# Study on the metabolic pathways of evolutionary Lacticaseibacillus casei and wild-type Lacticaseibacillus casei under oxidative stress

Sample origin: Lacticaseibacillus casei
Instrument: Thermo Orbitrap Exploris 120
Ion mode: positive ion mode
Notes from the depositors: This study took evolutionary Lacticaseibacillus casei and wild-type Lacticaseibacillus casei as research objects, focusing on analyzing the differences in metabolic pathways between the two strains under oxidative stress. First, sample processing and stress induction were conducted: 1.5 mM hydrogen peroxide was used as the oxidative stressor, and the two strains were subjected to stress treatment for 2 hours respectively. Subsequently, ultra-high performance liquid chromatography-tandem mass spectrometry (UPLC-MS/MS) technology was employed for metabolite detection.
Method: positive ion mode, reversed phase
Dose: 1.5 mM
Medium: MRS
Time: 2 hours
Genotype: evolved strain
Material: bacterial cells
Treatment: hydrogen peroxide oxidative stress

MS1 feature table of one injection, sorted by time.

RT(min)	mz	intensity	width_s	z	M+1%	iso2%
5.92	101.0709	7.6e6	2	-	-	-
5.92	696.5257	1.9e6	6	-	-	-
5.94	872.6305	4.3e6	5	1	46	14
5.94	877.5864	2.4e6	6	1	47	15
5.96	297.2423	4.4e6	3	1	21	-
5.96	279.2317	4.0e6	3	1	22	-
5.99	828.6043	5.3e6	5	1	51	15
6.00	149.0232	9.0e6	1	-	-	-
6.01	90.0549	2.3e6	102	-	-	-
6.02	833.5603	2.9e6	5	-	-	-
6.02	209.0694	5.6e6	2	2	19	-
6.02	229.5827	2.2e6	3	2	33	-
6.03	210.0672	2.3e6	2	2	30	-
6.04	784.5783	6.6e6	5	1	45	-
6.04	789.5338	3.4e6	5	1	45	14
6.04	569.4024	2.0e6	4	1	35	-
6.04	564.4470	2.0e6	4	1	38	-
6.07	525.3762	2.4e6	4	1	32	-
6.08	481.3499	2.1e6	5	1	37	-
6.09	740.5527	5.6e6	5	1	42	-
6.09	272.2583	4.2e6	4	1	19	-
6.10	745.5078	3.0e6	6	-	-	-
6.12	228.2321	2.6e6	2	1	17	-
6.12	696.5258	4.8e6	5	1	37	11
6.14	701.4811	2.7e6	5	1	42	-
6.14	226.1588	6.1e6	2	1	14	-
6.15	265.2524	9.5e6	2	1	21	-
6.15	324.2896	2.2e6	2	1	25	-
6.17	652.4994	2.9e6	5	-	-	-
6.17	657.4551	2.0e6	4	1	41	-
6.22	608.4733	2.0e6	5	1	35	-
6.23	916.5679	3.1e6	9	-	-	-
6.23	938.5811	2.0e6	11	1	33	-
6.24	338.3416	1.1e7	7	1	23	-
6.25	299.2579	4.0e6	3	1	27	-
6.25	935.6013	2.6e6	10	2	101	-
6.26	872.5417	4.9e6	11	2	53	-
6.26	916.0658	2.7e6	10	1	63	-
6.26	891.5753	5.0e6	12	2	107	-
6.26	913.5887	3.8e6	11	2	92	-
6.27	894.0528	3.9e6	11	2	105	-
6.27	839.5414	2.0e6	11	2	57	-
6.28	848.0513	7.6e6	11	2	55	-
6.28	869.5626	6.8e6	11	2	97	-
6.28	850.0268	6.3e6	12	2	98	-
6.28	817.0238	2.1e6	11	-	-	-
6.28	827.0437	2.0e6	10	-	-	-
6.29	825.5365	9.7e6	12	1	46	9
6.29	847.5493	8.4e6	12	-	-	-
6.29	804.0251	8.4e6	12	-	-	-
6.29	828.0138	7.2e6	12	2	96	-
6.29	872.0399	5.5e6	12	-	-	-
6.29	870.5669	3.9e6	11	-	-	-
6.31	485.2890	4.0e6	3	1	34	-
6.31	808.5160	2.2e6	9	1	47	-
6.31	817.5270	2.2e6	12	-	-	-
6.31	803.5232	1.1e7	13	1	50	-
6.31	826.0382	8.5e6	12	-	-	-
6.31	806.0007	7.7e6	12	-	-	-
6.31	502.3161	4.5e6	2	1	33	-
6.31	530.3472	4.1e6	2	1	35	-
6.31	829.0177	3.8e6	12	-	-	-
6.31	805.0305	1.9e6	11	-	-	-
6.32	773.4994	2.2e6	13	-	-	-
6.32	786.5026	2.1e6	12	-	-	-
6.33	742.4741	2.3e6	12	2	76	-
6.34	784.4895	7.0e6	13	2	52	-
6.34	764.4852	2.1e6	10	2	87	-
6.34	654.6035	2.0e6	39	-	-	-
6.34	751.4860	2.0e6	12	-	-	-
6.35	759.4972	1.1e7	12	2	71	-
6.35	781.5100	9.8e6	12	2	83	-
6.35	783.9877	8.0e6	13	-	-	-
6.35	761.9748	7.5e6	12	2	77	-
6.35	737.9861	7.0e6	13	-	-	-
6.35	806.5026	6.6e6	13	2	60	-
6.35	299.2579	5.0e6	3	1	22	-
6.35	695.9358	4.4e6	12	-	-	-
6.35	281.2473	2.9e6	2	1	20	-
6.35	795.0103	2.9e6	10	2	81	-
6.35	772.9974	2.6e6	12	-	-	-
6.35	785.4939	1.9e6	12	-	-	-
6.36	728.9712	2.1e6	10	1	51	-
6.37	762.9787	3.3e6	12	-	-	-
6.37	720.4595	2.0e6	12	1	46	-
6.37	857.0345	1.9e6	13	2	92	-
6.37	284.2946	7.2e6	4	1	21	-
6.37	739.9618	6.3e6	13	2	84	-
6.37	738.4880	3.8e6	13	-	-	-
6.38	715.9729	5.8e6	12	-	-	-
6.38	854.5575	2.9e6	10	-	-	-
6.38	673.9225	2.6e6	12	-	-	-
6.38	750.9843	2.5e6	12	-	-	-
6.38	671.9467	2.3e6	12	-	-	-
6.38	876.5704	2.1e6	14	-	-	-
6.39	717.9487	5.1e6	12	2	81	-
6.40	737.4841	8.5e6	12	-	-	-
6.40	832.5446	3.3e6	13	2	84	-
6.40	671.4450	3.0e6	12	-	-	-
6.40	835.0215	2.6e6	11	2	82	-
6.40	674.4229	1.9e6	10	-	-	-
6.40	715.4710	6.7e6	13	1	42	-
6.40	693.4574	4.8e6	11	2	82	-
6.40	696.4375	3.2e6	10	-	-	-
6.40	813.0086	2.9e6	12	-	-	-
6.40	855.0593	2.5e6	12	1	31	-
6.40	877.0723	2.0e6	12	1	27	-
6.41	336.3260	6.1e6	3	1	23	-
6.41	810.5312	3.6e6	13	2	91	-
6.42	649.4300	2.0e6	7	2	71	-
6.42	694.4615	2.2e6	11	-	-	-
6.42	688.5216	2.0e6	3	1	56	-
6.43	788.5176	3.9e6	13	-	-	-
6.43	768.9826	2.7e6	14	2	85	-
6.43	791.4971	2.6e6	14	-	-	-
6.43	813.5102	2.3e6	11	-	-	-
6.43	746.9699	2.8e6	13	2	86	-
6.44	767.0069	3.2e6	15	2	49	-
6.45	644.4947	3.9e6	3	1	33	-
6.45	789.0200	3.0e6	13	-	-	-
6.46	766.5049	3.9e6	13	-	-	-
6.47	600.4682	6.5e6	3	1	33	-
6.47	457.2865	3.4e6	4	1	32	-
6.47	790.9956	2.8e6	14	-	-	-
6.47	605.4247	2.7e6	2	1	39	-
6.47	702.9434	1.9e6	13	-	-	-
6.47	502.3442	1.9e6	4	1	33	-
6.48	724.9568	2.3e6	15	2	80	-
6.48	556.4417	7.2e6	3	1	27	-
6.48	744.4923	4.1e6	13	2	70	-
6.48	561.3971	2.8e6	3	1	38	-
6.50	512.4155	8.1e6	2	1	32	-
6.50	517.3710	3.5e6	3	1	26	-
6.51	299.2579	8.6e6	6	1	18	-
6.51	468.3894	6.5e6	3	1	28	-
6.51	473.3448	4.0e6	2	1	28	-
6.51	342.2277	1.9e6	2	-	-	-
6.52	429.3186	4.6e6	3	1	23	-
6.52	424.3632	5.1e6	3	1	29	-
6.53	380.3370	3.7e6	3	1	25	-
6.53	385.2924	3.3e6	3	1	26	-
6.53	341.2662	2.3e6	3	-	-	-
6.53	336.3109	2.3e6	2	1	24	-
6.53	363.3105	2.1e6	3	-	-	-
6.55	700.4657	2.7e6	15	2	63	-
6.55	682.6342	5.6e6	66	-	-	-
6.55	722.4791	3.4e6	15	2	73	-
6.60	642.4428	2.9e6	5	2	67	-
6.61	798.5936	2.1e6	4	-	-	-
6.63	622.9069	2.9e6	4	1	28	-
6.63	914.5964	2.5e6	11	-	-	-
6.63	937.1120	2.3e6	10	1	24	-
6.64	620.4293	4.5e6	4	2	71	-
6.64	754.5675	2.2e6	4	1	48	-
6.64	623.4086	2.0e6	4	2	41	-
6.64	917.0739	2.0e6	12	2	129	-
6.64	893.5873	1.9e6	13	-	-	-
6.64	915.0986	2.9e6	10	2	55	-
6.64	895.0608	2.8e6	10	2	89	-
6.65	936.6097	2.1e6	12	-	-	-
6.66	380.3158	2.6e6	3	1	27	-
6.66	892.5836	3.8e6	11	2	94	-
6.66	873.5507	3.8e6	11	1	28	-
6.66	73.0648	3.5e6	2	-	-	-
6.68	598.4162	6.4e6	5	2	69	-
6.68	600.8938	4.5e6	5	2	66	-
6.68	873.0478	3.4e6	11	-	-	-
6.69	851.0348	4.0e6	11	-	-	-
6.69	826.5438	6.1e6	12	2	84	-
6.69	848.5574	5.5e6	13	1	50	-
6.69	829.5244	5.3e6	11	-	-	-
6.69	805.0332	5.2e6	13	2	49	-
6.69	870.5700	4.4e6	11	2	103	-
6.69	662.4403	2.3e6	6	2	81	-
6.69	830.0255	2.0e6	12	-	-	-
6.69	614.4839	2.0e6	7	-	-	-
6.70	807.5104	3.7e6	12	2	53	-
6.70	783.5220	2.2e6	13	-	-	-
6.70	642.9044	2.2e6	4	2	74	-
6.71	849.0595	4.6e6	12	2	60	-
6.71	829.0219	4.5e6	12	-	-	-
6.71	576.4025	8.0e6	4	2	68	-
6.71	783.0201	4.8e6	11	-	-	-
6.71	784.9958	4.3e6	12	2	112	-
6.71	827.5485	2.6e6	12	-	-	-
6.71	473.3178	6.5e6	6	-	-	-
6.71	804.5311	6.2e6	12	-	-	-
6.71	578.8806	5.9e6	4	2	61	-
6.71	618.4135	5.0e6	5	2	80	-
6.71	518.3758	4.1e6	4	1	31	-
6.71	851.5364	3.8e6	10	-	-	-
6.71	337.2736	3.5e6	59	-	-	-
6.71	526.4312	3.3e6	8	-	-	-
6.72	780.5473	2.7e6	7	-	-	-
6.72	868.6002	2.2e6	7	-	-	-
6.72	782.5178	5.7e6	12	-	-	-
6.72	807.0088	4.5e6	12	-	-	-
6.73	824.5736	2.8e6	7	1	48	-
6.73	474.3213	2.1e6	5	1	31	-
6.73	490.3443	1.9e6	5	1	36	-
6.74	617.5138	1.1e7	44	-	-	-
6.74	666.5142	2.0e6	4	1	41	-
6.74	554.3897	8.4e6	9	2	58	-
6.74	556.8675	6.1e6	4	2	60	-
6.74	760.5048	4.8e6	13	2	82	-
6.74	762.9828	3.7e6	12	2	71	-
6.74	741.4728	3.2e6	13	-	-	-
6.75	300.2896	2.0e6	4	1	22	-
6.77	570.4575	3.0e6	8	-	-	-
6.77	620.4290	2.4e6	5	2	71	-
6.78	740.9698	3.2e6	13	-	-	-
6.78	736.5170	2.3e6	7	1	50	-
6.78	622.4460	2.2e6	4	2	58	-
6.78	598.9172	2.6e6	5	-	-	-
6.78	684.4530	2.0e6	3	2	78	-
6.79	482.4050	3.1e6	8	1	28	-
6.79	692.4936	2.2e6	7	1	38	22
6.79	428.3159	2.2e6	4	1	40	-
6.80	534.8543	6.2e6	10	2	55	-
6.80	618.5174	4.4e6	43	-	-	-
6.80	662.4400	4.4e6	3	2	70	-
6.80	738.4920	4.1e6	12	2	79	-
6.80	716.4789	3.0e6	12	2	82	-
6.80	683.6375	2.7e6	65	-	-	-
6.80	664.9176	2.5e6	3	2	70	-
6.80	697.4474	2.3e6	7	-	-	-
6.80	718.9565	2.7e6	10	-	-	-
6.80	694.4655	2.1e6	10	-	-	-
6.81	642.9044	4.2e6	3	2	66	-
6.81	600.4320	3.0e6	5	2	72	-
6.81	438.3787	2.4e6	8	1	29	-
6.81	443.3341	1.9e6	8	-	-	-
6.82	640.4267	7.4e6	3	2	64	-
6.82	602.9095	1.9e6	4	2	75	-
6.83	88.0757	7.6e6	107	-	-	-
6.84	620.8910	6.3e6	3	2	65	-
6.85	618.4134	1.1e7	3	2	66	-
6.85	532.3763	7.7e6	6	1	20	-
6.85	394.3313	5.8e6	4	1	29	-
6.85	601.3558	2.3e6	3	2	54	-
6.85	598.8779	9.8e6	3	2	66	-
6.85	578.4183	4.5e6	4	2	64	-
6.85	510.3634	4.7e6	6	1	21	-
6.86	512.8411	5.4e6	5	2	55	-
6.86	580.8959	2.8e6	4	2	70	-
6.87	576.8645	1.3e7	3	2	62	-
6.87	958.6671	9.6e6	7	1	55	17
6.87	579.3425	3.0e6	3	2	55	-
6.87	510.8642	2.5e6	7	2	39	-
6.87	565.8735	1.9e6	3	2	68	-
6.88	963.6224	4.9e6	4	1	56	-
6.88	642.4427	2.5e6	3	2	86	-
6.89	557.3294	3.7e6	3	2	62	-
6.89	469.3132	5.8e6	3	1	26	-
6.89	543.8606	3.1e6	3	2	56	-
6.89	622.9068	2.7e6	3	2	66	-
6.90	464.3579	6.1e6	3	1	30	-
6.90	556.4052	6.0e6	4	2	59	-
6.90	620.4291	4.5e6	3	2	70	-
6.90	530.3609	1.5e7	3	2	60	-
6.90	124.0869	9.1e6	73	-	-	-
6.90	558.8830	3.9e6	4	2	77	-
6.91	532.8386	1.4e7	3	2	64	-
6.91	919.5959	6.7e6	7	1	53	-
6.91	915.6440	6.6e6	6	1	34	-
6.91	521.8476	2.5e6	3	2	69	-
6.91	535.3163	4.0e6	3	2	52	-
6.91	600.8935	3.6e6	3	2	79	-
6.92	598.4160	6.2e6	3	2	69	-
6.92	101.0709	1.2e7	64	-	-	-
6.92	513.3031	2.8e6	3	2	56	-
6.92	510.8256	7.1e6	3	2	52	-
6.92	508.3477	4.4e6	3	2	54	-
6.92	73.7173	2.4e6	52	-	-	-
6.92	499.8344	1.9e6	3	2	52	-
6.93	576.4025	9.5e6	3	2	66	-
6.93	998.6620	5.4e6	3	1	52	-
6.93	578.8803	5.3e6	3	2	65	-
6.93	723.4859	3.9e6	53	-	-	-
6.94	959.5911	1.4e7	3	1	53	17
6.95	534.3920	4.6e6	5	2	66	-
6.95	537.3704	2.7e6	4	-	-	-
6.95	763.5177	4.9e6	5	-	-	-
6.95	78.7238	2.1e6	55	-	-	-
6.96	688.6085	9.6e6	51	-	-	-
6.96	556.8670	7.7e6	3	2	60	-
6.96	545.8758	2.6e6	3	2	51	-
6.96	554.3894	1.1e7	3	2	58	-
6.96	536.8697	3.4e6	5	1	33	-
6.96	938.6421	2.8e6	3	1	66	20
6.97	602.4565	2.5e6	48	-	-	-
6.97	618.4869	2.7e6	47	1	47	-
6.97	73.7173	2.7e6	4	-	-	-
6.97	256.2632	2.0e6	4	-	-	-
6.97	695.5695	2.0e6	26	-	-	-
6.98	532.3762	1.5e7	2	2	62	-
6.98	534.8540	9.9e6	3	2	59	-
6.98	313.2736	4.8e6	64	1	24	-
6.98	689.6119	4.2e6	49	-	-	-
6.98	523.8626	2.9e6	3	2	70	-
6.98	331.2840	2.1e6	20	1	28	-
6.98	599.5032	3.4e6	69	-	-	-
6.98	512.3790	3.0e6	6	2	59	-
6.98	537.3325	2.6e6	2	2	64	-
6.99	894.6175	3.1e6	3	1	56	15
6.99	514.8566	2.9e6	6	2	85	-
6.99	510.3633	6.7e6	4	2	60	-
6.99	501.8496	2.5e6	4	2	64	-
7.00	512.8411	7.8e6	4	2	52	-
7.00	850.5909	2.7e6	3	1	53	-
7.00	515.3192	2.0e6	4	2	56	-
7.01	302.1964	4.4e6	3	1	21	-
7.01	246.1338	3.1e6	3	-	-	-
7.01	73.7173	2.9e6	2	-	-	-
7.01	806.5653	2.1e6	3	1	48	-
7.02	75.6092	2.4e6	38	-	-	-
7.02	479.8370	2.2e6	3	1	21	-
7.03	963.6228	9.7e6	3	1	55	18
7.03	734.5048	9.5e6	3	1	42	10
7.03	493.3060	3.1e6	3	2	57	-
7.03	695.4340	7.6e6	4	1	40	-
7.03	490.8279	6.8e6	3	2	51	-
7.03	690.4788	4.0e6	3	1	38	16
7.05	270.2789	8.0e6	3	1	17	-
7.05	651.4081	2.7e6	4	1	45	-
7.05	73.7173	2.6e6	6	-	-	-
7.05	471.2925	2.3e6	3	2	47	-
7.05	962.6985	5.9e6	5	1	57	16
7.05	540.3891	3.3e6	3	-	-	-
7.06	492.8435	2.9e6	5	2	66	-
7.06	967.6540	2.9e6	4	-	-	-
7.06	496.3631	2.3e6	3	1	32	-
7.07	618.4513	3.0e6	59	-	-	-
7.07	853.5882	2.4e6	3	1	33	-
7.07	898.6488	2.2e6	3	1	69	-
7.07	144.9821	4.5e6	89	-	-	-
7.07	716.4908	2.2e6	3	1	43	-
7.07	96.7355	2.0e6	3	-	-	-
7.08	87.0553	3.1e6	85	-	-	-
7.08	562.4310	4.6e6	4	1	37	-
7.09	523.3605	6.2e6	6	-	-	-
7.09	336.2896	3.3e6	3	1	29	-
7.09	474.3789	3.0e6	3	-	-	-
7.09	518.4049	4.5e6	4	1	31	-
7.09	672.4686	3.5e6	4	1	43	12
7.09	809.5620	3.1e6	3	1	25	-
7.09	924.6277	2.9e6	10	-	-	-
7.09	91.8436	2.5e6	2	-	-	-
7.09	854.6226	2.5e6	3	1	51	16
7.10	536.1651	3.8e6	28	-	-	-
7.11	918.6718	9.0e6	5	1	55	-
7.11	923.6275	4.3e6	5	-	-	-
7.11	765.5347	2.9e6	3	1	42	-
7.12	810.5974	2.8e6	3	1	44	-
7.12	86.9518	2.6e6	2	-	-	-
7.12	628.4418	5.8e6	3	1	35	-
7.14	101.0709	1.2e7	20	-	-	-
7.14	633.3972	4.0e6	3	1	33	-
7.14	766.5710	2.4e6	3	1	43	24
7.14	124.0868	9.3e6	10	-	-	-
7.14	88.0756	7.6e6	19	-	-	-
7.14	721.5092	3.3e6	3	1	34	-
7.14	82.0599	2.6e6	2	-	-	-
7.14	73.7173	2.2e6	2	-	-	-
7.14	146.9803	2.1e6	80	-	-	-
7.14	584.4153	7.7e6	4	1	35	9
7.15	589.3708	8.5e6	3	1	34	8
7.15	874.6458	1.2e7	5	1	49	16
7.16	545.3446	1.4e7	4	1	35	8
7.16	540.3892	8.8e6	4	1	35	-
7.16	879.6013	6.4e6	5	-	-	-
7.16	501.3185	1.4e7	4	1	31	7
7.16	496.3631	7.0e6	4	1	31	-
7.16	677.4829	3.0e6	3	1	33	-
7.16	452.3370	2.9e6	4	1	41	-
7.16	601.5187	2.7e6	70	-	-	-
7.17	457.2923	6.6e6	4	1	31	8
7.19	880.6019	4.7e6	8	1	39	-
7.19	247.1664	3.7e6	29	-	-	-
7.19	706.4958	2.7e6	65	-	-	-
7.19	764.5209	2.2e6	24	-	-	-
7.19	75.6091	2.2e6	1	-	-	-
7.19	633.4552	2.0e6	3	-	-	-
7.20	73.7173	2.3e6	10	-	-	-
7.21	830.6198	1.2e7	5	1	47	14
7.22	606.4573	1.3e7	3	1	35	9
7.22	611.4127	1.3e7	3	1	34	8
7.22	835.5752	7.5e6	5	1	71	28
7.22	726.4622	3.3e6	25	-	-	-
7.22	75.6092	2.2e6	7	-	-	-
7.22	74.0964	6.6e6	18	-	-	-
7.23	567.3866	9.9e6	3	1	36	7
7.23	562.4311	7.5e6	3	1	38	8
7.23	885.5533	2.3e6	7	-	-	-
7.24	687.4419	3.3e6	23	2	42	-
7.24	217.1044	2.6e6	29	-	-	-
7.24	841.5271	2.5e6	6	1	52	28
7.24	797.5010	2.3e6	6	1	56	29
7.24	523.3604	8.1e6	3	1	31	6
7.24	479.3342	6.7e6	3	1	28	-
